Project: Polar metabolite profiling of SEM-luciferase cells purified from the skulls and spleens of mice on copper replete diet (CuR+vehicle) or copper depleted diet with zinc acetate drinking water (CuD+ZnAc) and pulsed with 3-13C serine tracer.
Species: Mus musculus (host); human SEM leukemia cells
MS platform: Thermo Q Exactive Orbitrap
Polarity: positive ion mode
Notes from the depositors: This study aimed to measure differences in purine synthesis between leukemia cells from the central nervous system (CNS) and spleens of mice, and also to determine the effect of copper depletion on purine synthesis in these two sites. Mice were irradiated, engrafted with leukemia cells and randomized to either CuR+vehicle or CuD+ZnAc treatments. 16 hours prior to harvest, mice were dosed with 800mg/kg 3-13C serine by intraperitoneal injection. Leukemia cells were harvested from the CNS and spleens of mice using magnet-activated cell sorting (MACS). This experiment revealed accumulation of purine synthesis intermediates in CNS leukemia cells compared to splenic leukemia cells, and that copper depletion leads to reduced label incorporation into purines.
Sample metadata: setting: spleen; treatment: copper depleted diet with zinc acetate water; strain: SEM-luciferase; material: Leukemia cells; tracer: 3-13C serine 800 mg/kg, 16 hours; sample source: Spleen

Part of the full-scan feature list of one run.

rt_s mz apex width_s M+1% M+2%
212 156.149 1.4e5 43 - -
212 137.064 1.4e5 8 - -
212 219.139 1.4e5 20 - -
212 128.143 1.3e5 14 - -
212 98.096 1.2e5 14 - -
212 257.216 1.1e5 9 - -
212 135.101 1.1e5 15 - -
212 121.101 1.1e5 17 - -
212 173.136 1.1e5 8 - -
212 238.095 9.8e4 14 - -
212 723.478 9.1e4 12 - -
213 336.009 2.7e5 84 - -
213 709.483 1.2e5 26 - -
213 228.118 1.1e5 10 - -
213 256.148 1.1e5 28 - -
213 190.107 1.1e5 7 - -
213 124.039 1.1e5 13 - -
213 132.101 1.0e5 26 - -
213 330.249 7.6e4 18 - -
214 200.183 1.7e5 33 - -
214 208.204 1.4e5 31 - -
214 281.165 1.3e5 45 - -
214 313.225 1.2e5 53 - -
214 814.431 1.1e5 8 - -
216 282.106 1.3e5 16 - -
216 600.433 1.1e5 9 - -
216 128.106 1.0e5 7 - -
216 186.112 8.2e4 7 - -
216 91.713 7.8e4 36 - -
217 143.081 2.3e5 26 - -
217 157.133 9.4e4 25 - -
217 118.122 8.6e4 18 - -
217 244.083 8.5e4 7 - -
218 682.453 1.2e5 40 - -
218 295.215 1.1e5 38 - -
218 147.080 9.7e4 14 - -
218 196.096 8.5e4 12 - -
219 414.021 2.7e5 24 - -
220 283.069 2.4e5 144 - -
220 809.867 1.3e5 7 - -
